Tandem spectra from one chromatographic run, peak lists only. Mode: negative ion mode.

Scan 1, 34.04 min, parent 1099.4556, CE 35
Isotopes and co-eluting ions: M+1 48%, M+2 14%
613.3253 (72)
614.4517 (85)
711.4342 (52)
712.3594 (78)
1038.4475 (186)
1039.4680 (116)
1056.4377 (384)
1057.4314 (193)
1064.4856 (81)
1065.4431 (78)
1082.4375 (1000)
1083.4728 (727)

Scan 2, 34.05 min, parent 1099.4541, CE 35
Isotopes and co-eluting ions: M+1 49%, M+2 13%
569.4490 (49)
613.4270 (118)
711.2139 (100)
1037.4155 (231)
1055.4224 (340)
1063.4429 (100)
1081.4175 (1000)

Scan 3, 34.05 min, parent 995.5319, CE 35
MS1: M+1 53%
639.4329 (42)
719.4406 (194)
977.4978 (1000)

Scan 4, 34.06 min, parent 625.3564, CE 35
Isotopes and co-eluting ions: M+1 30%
537.4772 (186)
581.3946 (1000)

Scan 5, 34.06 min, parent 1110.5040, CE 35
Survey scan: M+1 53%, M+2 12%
786.5529 (174)
828.4524 (69)
870.5754 (71)
912.4698 (120)
930.4827 (1000)

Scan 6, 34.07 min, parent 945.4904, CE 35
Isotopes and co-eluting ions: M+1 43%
307.2696 (118)
397.3016 (232)
525.4986 (71)
636.4904 (162)
637.4678 (93)
642.3853 (224)
643.4228 (154)
653.4703 (120)
660.4106 (1000)
661.4162 (412)
813.5867 (77)
909.6531 (87)
910.5577 (86)
927.4799 (215)

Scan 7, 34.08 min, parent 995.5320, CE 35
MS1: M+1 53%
719.4389 (179)
977.4644 (1000)

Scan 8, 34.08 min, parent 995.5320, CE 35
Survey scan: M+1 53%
639.4695 (44)
719.4548 (162)
720.4489 (94)
977.5531 (1000)
978.5054 (500)

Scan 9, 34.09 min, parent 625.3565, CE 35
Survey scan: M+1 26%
537.3769 (186)
581.4025 (1000)

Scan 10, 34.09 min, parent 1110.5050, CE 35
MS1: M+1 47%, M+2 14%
786.5320 (176)
828.5354 (44)
870.4927 (56)
912.4581 (100)
930.4756 (1000)
931.5085 (152)

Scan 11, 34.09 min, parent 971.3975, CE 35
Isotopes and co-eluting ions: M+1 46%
485.2812 (51)
583.3788 (58)
909.3620 (249)
927.3839 (465)
935.4761 (88)
953.3653 (1000)

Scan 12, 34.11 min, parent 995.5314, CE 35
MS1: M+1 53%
639.4305 (44)
719.5137 (185)
977.4700 (1000)

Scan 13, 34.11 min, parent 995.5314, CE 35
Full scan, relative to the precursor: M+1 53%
639.4984 (42)
719.4728 (160)
720.5779 (71)
977.5691 (1000)
978.4998 (462)

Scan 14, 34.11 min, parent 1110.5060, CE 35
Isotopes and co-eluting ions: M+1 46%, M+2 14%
786.5103 (162)
870.4762 (49)
912.5518 (103)
930.5077 (1000)
931.5570 (92)

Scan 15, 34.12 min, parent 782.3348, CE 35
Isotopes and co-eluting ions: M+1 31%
339.2108 (70)
507.3864 (108)
519.4109 (40)
520.3344 (57)
537.3195 (686)
538.3975 (88)
555.4517 (1000)
666.3904 (196)
667.4125 (141)
684.4655 (939)
747.3856 (51)
764.3466 (262)
765.3931 (143)

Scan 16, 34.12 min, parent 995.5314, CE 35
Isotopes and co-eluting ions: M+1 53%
719.4954 (41)
720.4738 (115)
721.5725 (41)
978.5365 (1000)
979.5663 (308)

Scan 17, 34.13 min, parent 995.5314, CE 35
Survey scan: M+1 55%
639.5170 (51)
719.4783 (160)
720.4988 (70)
977.5503 (1000)
978.4873 (514)

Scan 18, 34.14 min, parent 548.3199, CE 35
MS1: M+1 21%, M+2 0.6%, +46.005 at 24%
195.1056 (51)
301.1746 (165)
400.3345 (41)
506.3820 (228)
531.3697 (1000)

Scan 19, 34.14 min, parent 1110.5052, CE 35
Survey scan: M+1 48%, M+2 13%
786.4493 (171)
828.5055 (51)
870.5035 (45)
912.4834 (105)
930.5020 (1000)
931.5439 (198)

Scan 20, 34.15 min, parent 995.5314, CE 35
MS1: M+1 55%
719.5383 (43)
720.4800 (121)
978.5164 (1000)
979.4941 (280)

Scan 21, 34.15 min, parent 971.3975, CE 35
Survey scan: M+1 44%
485.3094 (50)
583.2733 (74)
909.4103 (245)
927.3919 (458)
935.4929 (84)
953.3900 (1000)

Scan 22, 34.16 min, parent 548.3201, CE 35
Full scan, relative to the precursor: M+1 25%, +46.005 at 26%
195.0332 (44)
301.2410 (189)
400.2245 (42)
506.4733 (233)
531.3837 (1000)

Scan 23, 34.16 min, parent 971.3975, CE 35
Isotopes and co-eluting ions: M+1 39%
485.3927 (61)
583.4018 (63)
909.4197 (261)
927.4100 (536)
935.4269 (87)
953.4233 (1000)

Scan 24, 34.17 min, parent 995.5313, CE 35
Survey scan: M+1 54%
720.4604 (128)
978.5088 (1000)
979.4814 (327)

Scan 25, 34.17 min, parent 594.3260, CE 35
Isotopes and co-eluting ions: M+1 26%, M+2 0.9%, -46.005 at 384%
412.2136 (307)
425.9138 (169)
478.4932 (528)
479.4797 (123)
514.3171 (192)
532.5639 (169)
549.4377 (198)
562.8316 (119)
571.5307 (1000)
572.4138 (376)
575.5183 (503)
576.3099 (519)
579.9776 (319)
584.8871 (449)

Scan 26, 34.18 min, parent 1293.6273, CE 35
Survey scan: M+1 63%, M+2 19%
1067.6648 (41)
1103.5206 (47)
1147.6326 (212)
1231.6038 (90)
1275.5354 (1000)

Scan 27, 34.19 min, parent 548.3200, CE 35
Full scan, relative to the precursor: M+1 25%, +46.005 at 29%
195.1106 (49)
301.2028 (179)
400.2319 (43)
506.3851 (247)
531.3654 (1000)

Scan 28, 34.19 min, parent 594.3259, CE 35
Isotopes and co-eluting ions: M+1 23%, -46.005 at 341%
412.3194 (168)
477.4127 (182)
478.3021 (1000)
479.3046 (238)
514.3092 (79)
544.7548 (111)
549.8051 (286)
553.8555 (88)
572.1428 (386)
575.3015 (416)
576.1588 (934)
577.0117 (124)
584.7173 (416)
585.4493 (80)

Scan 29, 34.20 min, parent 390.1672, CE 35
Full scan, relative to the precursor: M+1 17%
127.9079 (795)
146.0130 (1000)
261.2095 (311)
346.2347 (79)

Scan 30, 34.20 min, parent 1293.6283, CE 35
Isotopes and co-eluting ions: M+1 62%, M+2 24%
1103.6698 (47)
1147.6255 (187)
1231.6227 (100)
1275.5297 (1000)

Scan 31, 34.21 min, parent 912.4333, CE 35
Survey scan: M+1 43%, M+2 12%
686.4663 (46)
766.4553 (82)
850.4162 (101)
894.4473 (1000)

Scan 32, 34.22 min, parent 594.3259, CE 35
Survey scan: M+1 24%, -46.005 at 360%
444.2522 (97)
477.3657 (160)
478.3566 (829)
479.4403 (386)
514.7291 (113)
527.7589 (84)
550.1761 (223)
551.4302 (217)
553.8896 (132)
571.7286 (570)
575.5941 (1000)
576.4160 (491)
584.6955 (544)
585.5998 (204)

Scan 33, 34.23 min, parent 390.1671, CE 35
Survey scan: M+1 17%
128.0168 (788)
146.0178 (1000)
261.1593 (251)
346.3094 (91)

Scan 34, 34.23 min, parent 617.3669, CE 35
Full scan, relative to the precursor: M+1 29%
233.1989 (66)
243.3025 (55)
277.1373 (1000)
390.3214 (68)
467.4077 (47)
511.3821 (95)
526.2970 (293)
527.3411 (92)
556.4014 (50)
570.4273 (50)
573.4901 (190)
598.3305 (76)
599.3470 (92)

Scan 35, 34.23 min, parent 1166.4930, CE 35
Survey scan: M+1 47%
770.3858 (166)
868.3541 (47)
1034.5889 (228)
1068.4941 (1000)

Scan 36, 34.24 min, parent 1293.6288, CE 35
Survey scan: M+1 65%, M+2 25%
1103.6060 (46)
1147.5375 (180)
1231.5559 (92)
1275.5144 (1000)

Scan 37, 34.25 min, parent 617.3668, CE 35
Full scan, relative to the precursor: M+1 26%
233.2157 (73)
277.1708 (1000)
295.2943 (43)
511.3691 (103)
526.3286 (271)
527.3383 (95)
556.3671 (69)
570.5283 (41)
573.5118 (162)
598.3655 (145)
599.4921 (96)

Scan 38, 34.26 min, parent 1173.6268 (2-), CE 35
725.5361 (455)
769.7062 (139)
825.4940 (156)
854.5089 (348)
893.6903 (127)
914.5183 (314)
931.8881 (180)
949.3663 (436)
981.2695 (240)
982.8768 (147)
983.6743 (132)
1015.4293 (346)
1152.0806 (524)
1156.5548 (1000)

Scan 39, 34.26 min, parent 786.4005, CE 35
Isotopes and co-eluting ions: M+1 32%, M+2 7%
397.3477 (88)
612.3612 (230)
744.5099 (144)
751.5450 (139)
768.5831 (290)
769.4792 (1000)

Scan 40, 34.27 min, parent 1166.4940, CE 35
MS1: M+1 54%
770.4051 (150)
1034.5752 (197)
1068.5125 (1000)

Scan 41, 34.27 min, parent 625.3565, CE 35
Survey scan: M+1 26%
537.4127 (155)
538.4924 (51)
581.4290 (1000)
582.3980 (288)

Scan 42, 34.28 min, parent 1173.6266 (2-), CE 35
1961.4938 (1000)
1991.8665 (567)
1999.9988 (72)

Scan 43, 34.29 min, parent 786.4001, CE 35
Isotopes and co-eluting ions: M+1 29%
397.2828 (82)
612.3597 (208)
744.4186 (148)
751.5103 (120)
768.5811 (285)
769.5490 (1000)

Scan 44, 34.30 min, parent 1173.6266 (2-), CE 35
1041.8230 (400)
1071.3171 (392)
1098.7893 (443)
1137.4709 (222)
1143.6868 (409)
1155.7838 (436)
1891.4382 (221)
1955.9266 (218)
1959.0652 (386)
1960.2760 (558)
1973.0881 (417)
1982.2854 (211)
1994.1052 (1000)
1995.8196 (797)

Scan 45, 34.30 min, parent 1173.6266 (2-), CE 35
725.4231 (254)
802.4841 (367)
820.4576 (224)
900.4843 (228)
937.3861 (247)
949.5876 (478)
981.3909 (578)
983.4498 (229)
1015.4846 (1000)
1028.8551 (220)
1043.3304 (216)
1073.3851 (247)
1084.0747 (221)
1156.5647 (599)

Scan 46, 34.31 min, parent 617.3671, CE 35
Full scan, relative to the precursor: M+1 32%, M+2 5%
243.2753 (70)
277.1376 (1000)
390.2800 (64)
489.3961 (51)
496.3126 (58)
511.4918 (113)
526.2952 (578)
527.4185 (218)
556.3463 (118)
562.3383 (57)
563.3706 (59)
573.5273 (197)
598.3661 (221)
599.4843 (149)

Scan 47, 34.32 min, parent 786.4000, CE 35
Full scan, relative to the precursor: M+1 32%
397.2482 (78)
612.3762 (206)
744.5291 (125)
750.6152 (41)
751.4600 (131)
768.5848 (312)
769.4592 (1000)

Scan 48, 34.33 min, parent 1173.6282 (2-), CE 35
949.4330 (90)
981.4565 (64)
1968.4919 (1000)
1991.7867 (887)

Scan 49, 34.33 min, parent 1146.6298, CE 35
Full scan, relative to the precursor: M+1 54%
449.3070 (116)
583.4532 (159)
660.5011 (92)
743.5475 (136)
744.5762 (102)
753.4567 (180)
787.4915 (1000)
804.5296 (426)
805.5787 (154)
864.4563 (268)
971.6465 (363)
1015.5081 (439)
1128.5708 (497)
1129.6208 (258)

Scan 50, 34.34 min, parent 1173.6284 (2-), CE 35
1009.6379 (133)
1041.9563 (180)
1055.7777 (246)
1153.9010 (249)
1804.6090 (86)
1815.8234 (94)
1868.3850 (99)
1904.7445 (94)
1947.6251 (125)
1954.5323 (140)
1955.8596 (162)
1958.6871 (292)
1972.7990 (144)
1981.5359 (1000)

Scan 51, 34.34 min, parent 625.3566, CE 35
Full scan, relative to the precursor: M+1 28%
537.4440 (145)
538.4219 (53)
581.3831 (1000)
582.3909 (296)

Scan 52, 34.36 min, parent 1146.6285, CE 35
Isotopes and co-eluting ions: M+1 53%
449.3351 (142)
583.4139 (186)
743.5343 (145)
744.4976 (109)
753.4849 (208)
787.4415 (1000)
804.5283 (468)
805.6210 (151)
864.5204 (244)
881.6288 (109)
971.6611 (446)
1015.5737 (390)
1128.5604 (497)
1129.5691 (266)

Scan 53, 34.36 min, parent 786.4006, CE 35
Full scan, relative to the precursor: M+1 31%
397.2932 (70)
612.4075 (220)
613.3837 (46)
744.4419 (103)
745.5812 (41)
751.3588 (152)
752.5157 (54)
768.6485 (263)
769.4822 (1000)
770.4647 (373)

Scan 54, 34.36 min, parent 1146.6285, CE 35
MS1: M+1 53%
583.3901 (207)
753.4839 (241)
787.5327 (1000)
788.5167 (395)
804.5601 (472)
805.5481 (321)
864.6036 (211)
971.5492 (380)
972.6648 (172)
1015.4579 (454)
1016.4727 (194)
1128.5303 (444)
1129.6013 (540)
1130.6580 (198)

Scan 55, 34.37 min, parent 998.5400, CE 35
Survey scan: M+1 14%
720.4465 (57)
721.5189 (99)
979.5062 (1000)
980.5090 (178)

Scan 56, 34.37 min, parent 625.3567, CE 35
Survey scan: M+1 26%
537.4044 (147)
538.4560 (52)
581.4307 (1000)
582.3760 (289)

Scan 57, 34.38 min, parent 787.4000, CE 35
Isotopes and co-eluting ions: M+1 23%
397.3318 (82)
612.4414 (188)
613.4280 (71)
744.5248 (87)
745.5701 (55)
751.4838 (125)
752.5554 (66)
768.6092 (221)
769.4918 (1000)
770.4421 (425)

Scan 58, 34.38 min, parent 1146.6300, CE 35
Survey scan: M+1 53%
583.4779 (174)
660.5281 (145)
743.5365 (114)
744.4922 (162)
753.5288 (172)
787.4256 (1000)
804.5087 (451)
805.6264 (157)
864.5444 (282)
971.5448 (502)
1015.5492 (414)
1084.6775 (108)
1128.6632 (446)
1129.6001 (266)

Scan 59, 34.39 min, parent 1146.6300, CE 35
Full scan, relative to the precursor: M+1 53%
583.3348 (176)
744.5040 (159)
753.4459 (164)
787.4177 (1000)
788.4866 (332)
804.4608 (404)
805.5915 (334)
864.5204 (289)
971.5225 (323)
972.5865 (184)
1015.4504 (343)
1016.5194 (215)
1128.5896 (397)
1129.6044 (439)

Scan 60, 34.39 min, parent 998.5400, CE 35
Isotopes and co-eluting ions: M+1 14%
720.4412 (65)
721.4297 (99)
979.5154 (1000)
980.4900 (266)

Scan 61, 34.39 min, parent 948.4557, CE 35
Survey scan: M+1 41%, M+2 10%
769.4160 (120)
786.4720 (1000)
828.5239 (134)
858.4720 (219)
888.5223 (73)
912.4150 (70)
917.6400 (43)
929.9879 (65)
930.6217 (121)

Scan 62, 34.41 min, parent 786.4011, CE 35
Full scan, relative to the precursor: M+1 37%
397.3051 (88)
526.3248 (42)
612.4169 (209)
613.4904 (52)
744.4582 (99)
745.5410 (48)
751.4341 (136)
752.4453 (54)
768.6470 (222)
769.4626 (1000)
770.4124 (370)

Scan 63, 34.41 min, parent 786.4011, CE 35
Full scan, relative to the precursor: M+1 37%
397.2974 (45)
613.4138 (157)
614.4583 (87)
745.3809 (106)
746.4837 (106)
752.4627 (122)
753.5624 (107)
769.4498 (166)
770.5133 (1000)
771.5377 (631)

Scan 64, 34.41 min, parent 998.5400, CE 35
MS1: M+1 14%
720.4894 (50)
721.4875 (94)
979.4707 (1000)
980.4851 (176)

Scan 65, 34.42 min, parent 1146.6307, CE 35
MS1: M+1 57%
583.5348 (216)
744.5547 (177)
753.5277 (194)
787.4234 (1000)
788.4937 (360)
804.4981 (344)
805.5148 (326)
864.3994 (260)
971.5760 (378)
972.5955 (188)
1015.5752 (420)
1016.5726 (197)
1128.5941 (427)
1129.6165 (491)

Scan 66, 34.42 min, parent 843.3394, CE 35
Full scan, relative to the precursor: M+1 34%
467.1932 (69)
595.3353 (60)
781.3118 (214)
799.4228 (379)
807.4445 (96)
825.3590 (1000)

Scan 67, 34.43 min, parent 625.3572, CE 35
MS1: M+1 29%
537.3961 (175)
581.3734 (1000)

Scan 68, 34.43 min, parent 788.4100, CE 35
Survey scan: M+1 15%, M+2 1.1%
398.3009 (48)
612.6054 (54)
613.4472 (145)
745.4704 (113)
752.4717 (111)
769.6127 (220)
770.4792 (1000)
771.4330 (252)

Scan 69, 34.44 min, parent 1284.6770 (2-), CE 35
1240.8398 (94)
1266.9309 (49)
1931.6003 (78)
1967.0753 (73)
1976.0590 (43)
1982.6271 (59)
1990.0404 (1000)
1992.5857 (283)
1996.2714 (50)
1999.7772 (70)

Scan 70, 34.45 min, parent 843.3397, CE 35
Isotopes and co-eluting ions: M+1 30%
369.2690 (51)
467.3810 (65)
595.3034 (77)
781.3249 (251)
799.3628 (398)
807.3282 (105)
825.3665 (1000)

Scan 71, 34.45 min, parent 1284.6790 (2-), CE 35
700.6317 (300)
1041.6200 (189)
1239.7277 (274)
1240.7070 (940)
1266.7729 (1000)
1903.1351 (268)
1949.8284 (272)
1951.9929 (770)
1957.0973 (173)
1961.0701 (229)
1979.3180 (341)
1985.7610 (372)
1997.1488 (346)
1998.5681 (330)

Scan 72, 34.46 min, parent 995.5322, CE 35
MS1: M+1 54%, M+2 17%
639.5294 (48)
719.5450 (171)
977.5076 (1000)

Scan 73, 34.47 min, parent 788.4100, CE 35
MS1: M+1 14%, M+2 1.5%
397.2388 (42)
398.3391 (54)
613.3882 (166)
614.4323 (41)
745.4847 (101)
752.3214 (131)
753.4292 (43)
769.6559 (256)
770.4635 (1000)
771.4966 (265)

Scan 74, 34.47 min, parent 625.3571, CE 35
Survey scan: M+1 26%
537.4048 (190)
581.3845 (1000)

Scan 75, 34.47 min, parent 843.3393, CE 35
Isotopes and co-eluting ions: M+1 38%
369.2937 (44)
467.2687 (48)
595.3453 (56)
781.4250 (229)
799.4099 (394)
807.3135 (105)
825.3821 (1000)

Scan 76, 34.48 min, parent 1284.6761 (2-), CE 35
1938.8531 (193)
1986.2699 (1000)

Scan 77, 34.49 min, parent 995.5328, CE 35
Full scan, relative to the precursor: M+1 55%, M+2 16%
639.5536 (50)
719.4387 (177)
977.4827 (1000)

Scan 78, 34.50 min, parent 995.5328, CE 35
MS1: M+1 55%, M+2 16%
639.4813 (54)
719.4822 (163)
720.5511 (82)
977.5417 (1000)
978.5132 (498)

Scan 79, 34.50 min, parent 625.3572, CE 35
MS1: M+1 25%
537.3682 (177)
581.3887 (1000)

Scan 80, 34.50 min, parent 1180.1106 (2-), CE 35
888.9979 (244)
1024.9161 (134)
1030.6687 (136)
1034.6628 (320)
1082.8423 (145)
1136.6678 (142)
1163.7300 (176)
1912.3070 (128)
1927.9762 (228)
1964.5568 (268)
1967.8508 (136)
1985.6534 (301)
1987.8214 (1000)
1992.9149 (236)

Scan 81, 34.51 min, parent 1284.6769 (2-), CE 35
773.6165 (108)
871.8397 (54)
1248.2195 (44)
1975.4847 (48)
1988.4069 (1000)
1989.0204 (57)

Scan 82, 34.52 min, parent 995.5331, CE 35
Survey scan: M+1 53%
639.5558 (43)
719.4891 (194)
977.5333 (1000)

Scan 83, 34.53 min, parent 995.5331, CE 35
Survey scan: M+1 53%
639.4539 (51)
719.4541 (166)
720.5735 (63)
977.5330 (1000)
978.5259 (474)

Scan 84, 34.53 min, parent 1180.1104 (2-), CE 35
906.5649 (313)
926.5079 (460)
1018.6407 (1000)
1080.5903 (299)
1135.6639 (564)
1136.9514 (632)
1150.7147 (371)
1717.9594 (381)
1938.6042 (276)
1944.0289 (408)
1946.3997 (399)
1995.4708 (419)
1996.1340 (307)
1997.0792 (500)

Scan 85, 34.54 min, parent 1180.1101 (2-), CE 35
1034.3004 (46)
1986.6132 (1000)

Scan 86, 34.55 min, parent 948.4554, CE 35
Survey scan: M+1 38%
767.4786 (47)
769.4396 (175)
786.4814 (1000)
828.5598 (97)
858.4816 (213)
888.4587 (76)
912.4651 (80)
930.4825 (186)

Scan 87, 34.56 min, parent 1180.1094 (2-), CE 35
566.7197 (137)
1018.3823 (157)
1025.6273 (444)
1034.3070 (1000)
1082.9396 (323)
1136.5624 (190)
1157.9791 (258)
1273.2098 (155)
1274.5813 (117)
1863.1643 (130)
1927.7976 (510)
1938.8016 (110)
1974.7523 (148)
1997.7667 (218)

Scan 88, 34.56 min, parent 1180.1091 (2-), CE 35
452.4742 (523)
769.5500 (312)
895.5687 (273)
1070.4857 (227)
1136.5857 (784)
1149.2064 (330)
1161.6028 (368)
1162.5558 (412)
1555.4735 (1000)
1789.9615 (273)
1863.7122 (241)
1945.2115 (346)
1946.3185 (497)
1953.1454 (396)

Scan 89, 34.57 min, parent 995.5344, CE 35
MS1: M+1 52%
639.4760 (47)
719.4417 (159)
720.4739 (68)
977.5095 (1000)
978.4858 (476)

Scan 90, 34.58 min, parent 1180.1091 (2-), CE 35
805.2852 (279)
839.3467 (318)
1039.6377 (634)
1080.7275 (447)
1082.6487 (277)
1083.3297 (249)
1092.4512 (567)
1150.5454 (462)
1159.6600 (458)
1162.5256 (1000)
1164.2029 (207)
1166.4309 (280)
1997.7384 (256)
1999.2024 (479)

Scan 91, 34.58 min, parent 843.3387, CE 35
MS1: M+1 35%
455.1705 (40)
467.1862 (53)
595.3078 (60)
613.3719 (50)
763.3234 (42)
781.3506 (199)
782.3569 (77)
799.4106 (402)
800.3893 (130)
807.3950 (80)
825.3743 (1000)
826.3532 (365)

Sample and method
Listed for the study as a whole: food metagenome, blank sample
Instrument: LTQ-FT (Thermo Fisher Scientific)
Run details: organism: food metagenome; food: Cheeses (processed)
Title: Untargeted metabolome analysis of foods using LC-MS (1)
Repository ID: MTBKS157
